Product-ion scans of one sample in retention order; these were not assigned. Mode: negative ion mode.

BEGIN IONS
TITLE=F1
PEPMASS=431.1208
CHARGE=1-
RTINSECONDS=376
85.906 4
160.842 9
162.839 9
173.058 40
199.037 75
211.068 4
215.976 37
231.009 9
231.075 100
259.009 4
370.997 9
390.996 12
411.002 24
431.115 20
END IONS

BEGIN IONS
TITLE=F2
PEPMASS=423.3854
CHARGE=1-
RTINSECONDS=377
60.932 3
69.978 2
80.908 1
198.063 1
239.272 1
342.989 2
382.994 2
402.985 3
403.991 1
423.386 100
END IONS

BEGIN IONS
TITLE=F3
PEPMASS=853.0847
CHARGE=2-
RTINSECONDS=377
216.143 6
216.169 8
218.446 2
255.231 2
279.233 15
281.246 5
301.703 2
347.256 4
569.251 4
615.246 2
769.535 2
795.545 9
853.088 100
1539.077 2
END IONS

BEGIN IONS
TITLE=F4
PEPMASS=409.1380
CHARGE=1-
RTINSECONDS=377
125.872 20
126.880 53
157.863 3
215.881 2
215.907 8
283.265 3
388.984 2
409.138 100
END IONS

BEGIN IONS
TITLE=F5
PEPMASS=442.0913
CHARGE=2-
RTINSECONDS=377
60.821 3
160.842 100
215.427 20
442.092 29
END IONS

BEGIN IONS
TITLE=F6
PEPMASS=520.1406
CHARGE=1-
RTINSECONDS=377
50.999 8
125.872 21
127.870 51
128.877 19
159.860 14
162.839 21
164.837 9
356.842 8
409.138 61
411.135 100
484.163 21
END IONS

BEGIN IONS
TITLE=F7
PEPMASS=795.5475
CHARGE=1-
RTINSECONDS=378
60.923 4
96.959 3
281.249 100
513.289 8
795.547 53
END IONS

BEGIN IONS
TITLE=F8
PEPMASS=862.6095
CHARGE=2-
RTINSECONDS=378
60.791 27
70.291 16
72.920 21
94.876 13
105.391 14
120.118 17
163.540 16
213.014 45
215.586 100
215.612 87
442.566 17
END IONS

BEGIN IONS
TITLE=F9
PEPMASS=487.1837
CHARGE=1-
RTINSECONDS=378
56.048 4
60.927 5
60.930 8
73.040 65
85.040 10
129.867 8
173.058 6
259.107 100
301.727 6
414.135 8
440.724 4
466.992 6
487.184 57
END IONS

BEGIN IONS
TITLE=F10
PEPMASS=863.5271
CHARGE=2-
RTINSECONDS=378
213.012 9
215.430 100
435.018 34
580.046 14
629.031 10
650.054 14
810.556 9
940.936 9
END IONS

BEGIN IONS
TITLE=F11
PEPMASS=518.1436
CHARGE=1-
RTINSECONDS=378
125.872 36
126.880 16
132.949 4
155.884 6
157.863 10
160.842 8
162.839 9
409.138 100
482.167 15
END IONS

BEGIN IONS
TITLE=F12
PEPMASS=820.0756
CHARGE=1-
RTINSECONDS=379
60.925 37
97.017 16
123.876 16
342.168 15
701.825 19
701.953 22
820.075 100
END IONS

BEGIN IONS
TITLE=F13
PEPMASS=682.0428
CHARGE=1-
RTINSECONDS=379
60.924 5
60.927 10
78.113 4
99.924 4
143.011 19
160.841 10
213.014 38
301.704 13
333.058 4
453.034 100
460.256 5
650.055 8
682.043 48
END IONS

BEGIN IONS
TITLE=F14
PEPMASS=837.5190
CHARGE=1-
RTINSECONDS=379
60.925 45
121.865 15
255.233 100
288.745 16
349.945 14
379.382 16
442.797 14
701.992 22
769.529 66
818.659 18
END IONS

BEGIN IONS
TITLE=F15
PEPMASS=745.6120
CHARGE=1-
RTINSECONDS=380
56.897 34
60.922 100
76.892 35
321.928 39
END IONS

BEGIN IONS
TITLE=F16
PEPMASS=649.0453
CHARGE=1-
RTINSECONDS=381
133.921 2
154.175 2
213.014 3
218.974 4
218.999 5
256.043 2
369.391 2
387.023 3
388.804 2
435.023 23
481.004 2
580.049 2
629.034 4
649.046 100
END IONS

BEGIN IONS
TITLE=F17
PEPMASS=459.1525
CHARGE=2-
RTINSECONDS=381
60.754 5
160.841 4
215.890 21
245.091 100
459.154 22
END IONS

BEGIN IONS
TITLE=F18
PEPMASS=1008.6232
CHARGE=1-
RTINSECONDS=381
69.982 27
104.037 27
147.908 25
168.043 30
188.833 25
247.736 27
293.177 34
301.703 100
301.817 27
427.497 30
523.444 27
683.436 31
703.503 41
END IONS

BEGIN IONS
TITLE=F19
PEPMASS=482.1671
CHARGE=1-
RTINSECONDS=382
125.872 46
126.880 22
155.883 6
157.863 12
168.891 5
215.173 5
215.199 7
409.138 100
END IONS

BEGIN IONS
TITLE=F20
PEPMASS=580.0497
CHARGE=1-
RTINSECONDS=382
219.089 1
219.113 3
241.755 1
301.102 1
367.034 8
439.356 1
491.047 1
560.044 2
580.050 100
END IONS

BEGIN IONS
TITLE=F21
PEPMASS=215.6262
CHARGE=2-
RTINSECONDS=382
125.872 100
126.880 6
157.863 27
166.993 7
170.871 4
182.860 6
194.988 10
END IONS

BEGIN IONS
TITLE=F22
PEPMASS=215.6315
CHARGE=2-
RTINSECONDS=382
122.894 3
125.872 100
126.880 8
157.863 29
166.992 7
170.871 4
182.860 5
194.987 11
195.007 3
219.087 3
219.113 3
END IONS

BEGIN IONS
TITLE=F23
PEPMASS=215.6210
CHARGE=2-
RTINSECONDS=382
125.872 100
126.880 9
157.863 27
166.993 5
170.870 4
182.859 3
194.987 11
219.077 3
END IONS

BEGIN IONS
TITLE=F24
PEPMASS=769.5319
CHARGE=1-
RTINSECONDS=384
96.959 3
140.053 3
218.166 16
255.233 100
513.292 10
769.529 47
END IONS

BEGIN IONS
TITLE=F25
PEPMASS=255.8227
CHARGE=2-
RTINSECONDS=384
219.845 100
END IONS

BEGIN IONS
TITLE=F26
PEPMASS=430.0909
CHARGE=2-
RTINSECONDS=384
160.842 100
219.014 5
430.091 33
END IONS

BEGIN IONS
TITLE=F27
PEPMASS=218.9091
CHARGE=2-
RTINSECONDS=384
60.743 12
61.987 10
132.990 13
160.842 100
170.987 17
174.989 51
175.037 20
178.992 21
190.992 16
198.981 20
198.999 33
201.834 24
202.887 11
215.976 46
END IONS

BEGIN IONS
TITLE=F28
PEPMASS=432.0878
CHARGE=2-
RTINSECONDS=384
160.842 5
162.839 100
215.966 12
231.075 4
397.119 4
412.012 3
432.089 34
END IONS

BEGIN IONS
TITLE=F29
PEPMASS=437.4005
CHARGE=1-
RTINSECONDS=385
57.033 2
60.924 3
127.869 4
128.878 8
152.996 3
160.842 2
215.895 5
215.931 9
246.160 2
246.844 2
376.985 3
396.993 3
416.991 3
437.402 100
END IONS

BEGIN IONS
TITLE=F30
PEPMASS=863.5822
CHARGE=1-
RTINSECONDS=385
136.973 17
192.058 16
213.015 49
218.127 100
END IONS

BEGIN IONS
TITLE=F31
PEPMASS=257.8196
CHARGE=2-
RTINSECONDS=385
219.845 46
221.842 100
END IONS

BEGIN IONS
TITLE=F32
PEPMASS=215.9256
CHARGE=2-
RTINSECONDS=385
61.987 4
125.872 100
126.881 9
157.863 29
170.871 4
172.993 4
END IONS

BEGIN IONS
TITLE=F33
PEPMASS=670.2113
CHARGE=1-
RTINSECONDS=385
60.921 3
60.924 3
125.097 4
160.841 8
162.839 100
187.098 4
255.234 5
418.072 9
670.207 12
END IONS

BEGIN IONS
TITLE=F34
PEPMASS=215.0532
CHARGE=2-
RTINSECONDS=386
60.923 4
116.995 4
125.872 100
126.880 7
128.995 7
153.128 5
157.863 26
159.042 5
166.992 17
167.008 4
182.859 27
194.987 31
195.007 7
197.119 5
END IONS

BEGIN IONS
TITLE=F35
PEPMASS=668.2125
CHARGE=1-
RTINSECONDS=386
160.842 100
219.115 9
416.074 7
668.210 14
END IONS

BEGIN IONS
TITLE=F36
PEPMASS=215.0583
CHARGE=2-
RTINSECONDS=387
125.872 100
126.880 6
128.995 7
153.128 5
157.862 29
159.043 6
166.992 19
170.871 6
182.859 30
194.987 28
195.006 7
197.118 7
219.093 6
219.118 6
END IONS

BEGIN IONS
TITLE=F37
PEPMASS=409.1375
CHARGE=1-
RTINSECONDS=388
117.869 1
125.872 13
126.880 42
156.894 2
157.863 3
219.111 5
283.265 2
296.719 1
302.986 2
340.985 3
348.998 4
368.984 4
388.992 3
409.138 100
END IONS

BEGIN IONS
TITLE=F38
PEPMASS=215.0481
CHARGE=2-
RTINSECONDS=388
60.926 5
116.995 6
122.893 4
125.872 100
126.881 8
128.995 8
157.863 32
159.042 5
166.993 16
171.103 4
182.859 33
194.987 27
195.008 9
197.119 5
END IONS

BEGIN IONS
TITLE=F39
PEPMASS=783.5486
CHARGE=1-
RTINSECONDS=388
106.123 7
160.841 8
269.249 100
521.638 8
783.546 45
END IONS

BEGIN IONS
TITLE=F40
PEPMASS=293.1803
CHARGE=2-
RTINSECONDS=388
60.794 2
96.959 49
215.561 3
215.587 7
252.989 5
272.998 4
293.180 100
END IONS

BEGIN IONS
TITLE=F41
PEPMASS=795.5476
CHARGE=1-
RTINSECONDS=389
60.924 5
60.928 5
96.959 3
281.249 100
301.703 8
469.533 3
513.288 8
701.783 4
744.465 3
791.812 4
795.546 44
END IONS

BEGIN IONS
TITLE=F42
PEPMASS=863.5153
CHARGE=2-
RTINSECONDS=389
148.627 45
187.883 43
213.015 45
229.293 45
347.007 51
367.013 45
435.020 100
580.045 61
649.047 43
650.051 83
701.997 84
742.053 45
992.703 44
1453.366 42
END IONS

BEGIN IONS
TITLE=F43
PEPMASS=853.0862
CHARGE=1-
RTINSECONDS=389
67.018 27
212.135 20
213.015 33
279.234 44
434.514 21
434.795 22
519.064 22
528.466 29
561.300 22
667.914 24
781.850 28
853.088 100
END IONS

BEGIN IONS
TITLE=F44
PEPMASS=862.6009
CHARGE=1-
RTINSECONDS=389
60.922 82
77.892 41
85.110 42
213.015 100
214.190 42
701.575 58
701.687 46
END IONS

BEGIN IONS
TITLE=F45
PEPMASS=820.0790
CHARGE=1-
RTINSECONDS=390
60.925 57
80.052 15
440.473 20
547.327 21
649.469 19
820.079 100
END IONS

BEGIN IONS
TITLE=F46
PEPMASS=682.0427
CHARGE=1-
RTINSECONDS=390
96.074 4
114.086 4
143.011 16
213.014 38
223.943 5
229.010 6
239.010 5
398.330 5
453.033 100
468.988 5
525.860 5
650.055 12
682.043 53
END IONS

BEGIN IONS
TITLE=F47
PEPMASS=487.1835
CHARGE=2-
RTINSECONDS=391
52.697 5
60.929 6
60.932 9
73.040 72
85.040 8
145.440 4
161.007 4
163.275 4
173.057 7
259.107 100
301.657 12
355.903 4
426.995 4
487.183 60
END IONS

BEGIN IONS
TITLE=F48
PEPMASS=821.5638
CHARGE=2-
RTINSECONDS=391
136.518 4
165.029 4
222.945 4
285.837 3
307.229 5
307.265 84
485.310 4
513.292 11
821.562 100
END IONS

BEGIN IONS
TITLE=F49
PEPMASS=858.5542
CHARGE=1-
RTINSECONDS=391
60.924 43
66.982 22
121.068 26
215.219 28
279.233 94
347.260 100
581.144 24
701.907 39
END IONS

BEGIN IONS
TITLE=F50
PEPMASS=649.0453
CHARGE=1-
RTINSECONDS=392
60.923 4
213.014 3
215.227 1
239.805 2
279.231 2
347.013 3
435.024 17
472.930 2
531.874 2
580.048 2
629.041 3
649.046 100
END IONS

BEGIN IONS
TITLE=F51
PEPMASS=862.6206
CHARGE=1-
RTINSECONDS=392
60.924 63
60.927 64
62.033 41
108.966 38
193.943 39
196.972 35
213.015 100
455.692 40
575.081 36
719.320 35
778.456 37
END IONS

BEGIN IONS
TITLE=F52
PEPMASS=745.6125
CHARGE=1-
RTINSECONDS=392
60.925 100
403.673 48
407.298 55
541.212 47
702.674 86
END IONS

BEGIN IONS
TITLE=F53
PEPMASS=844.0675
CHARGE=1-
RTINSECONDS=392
60.922 100
60.925 50
85.044 48
702.698 80
END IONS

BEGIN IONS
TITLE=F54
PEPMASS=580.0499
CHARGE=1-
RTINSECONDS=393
56.048 1
123.038 1
144.844 1
201.812 1
215.974 7
215.999 2
367.036 9
391.180 1
511.048 1
559.035 2
560.046 2
580.050 100
END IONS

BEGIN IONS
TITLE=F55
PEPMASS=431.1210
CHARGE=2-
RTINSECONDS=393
60.573 7
160.842 45
161.842 4
162.838 27
171.056 6
173.058 45
199.038 76
219.099 7
219.124 10
231.011 8
231.075 100
370.995 5
390.993 13
411.003 17
END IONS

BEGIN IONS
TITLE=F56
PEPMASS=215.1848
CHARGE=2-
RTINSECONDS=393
116.995 4
125.872 100
126.880 7
128.995 5
157.863 32
159.042 3
166.992 11
170.871 5
171.102 3
182.859 18
194.988 21
195.006 5
197.119 4
218.938 8
END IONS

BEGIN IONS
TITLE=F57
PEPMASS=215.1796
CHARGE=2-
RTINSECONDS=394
116.995 4
125.872 100
126.880 8
128.995 5
157.863 27
159.043 5
166.992 12
171.103 4
182.859 20
194.987 18
195.007 5
197.118 5
219.087 5
219.114 4
END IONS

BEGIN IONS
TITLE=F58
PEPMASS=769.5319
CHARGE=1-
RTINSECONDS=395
118.043 8
218.153 21
218.179 23
255.233 100
697.970 8
714.669 10
769.538 45
END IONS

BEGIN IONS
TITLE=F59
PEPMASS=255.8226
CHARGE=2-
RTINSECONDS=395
219.845 100
END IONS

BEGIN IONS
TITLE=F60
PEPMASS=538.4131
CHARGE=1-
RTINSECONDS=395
55.018 6
61.035 4
67.058 3
99.008 100
100.951 3
101.053 4
103.129 3
204.957 4
215.762 10
215.788 32
END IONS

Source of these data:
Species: Danio rerio
Mass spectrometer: Thermo Q Exactive HF-X Orbitrap
Time: 4 weeks
Method: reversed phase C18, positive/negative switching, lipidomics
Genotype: wild type
Material: muscle
Sample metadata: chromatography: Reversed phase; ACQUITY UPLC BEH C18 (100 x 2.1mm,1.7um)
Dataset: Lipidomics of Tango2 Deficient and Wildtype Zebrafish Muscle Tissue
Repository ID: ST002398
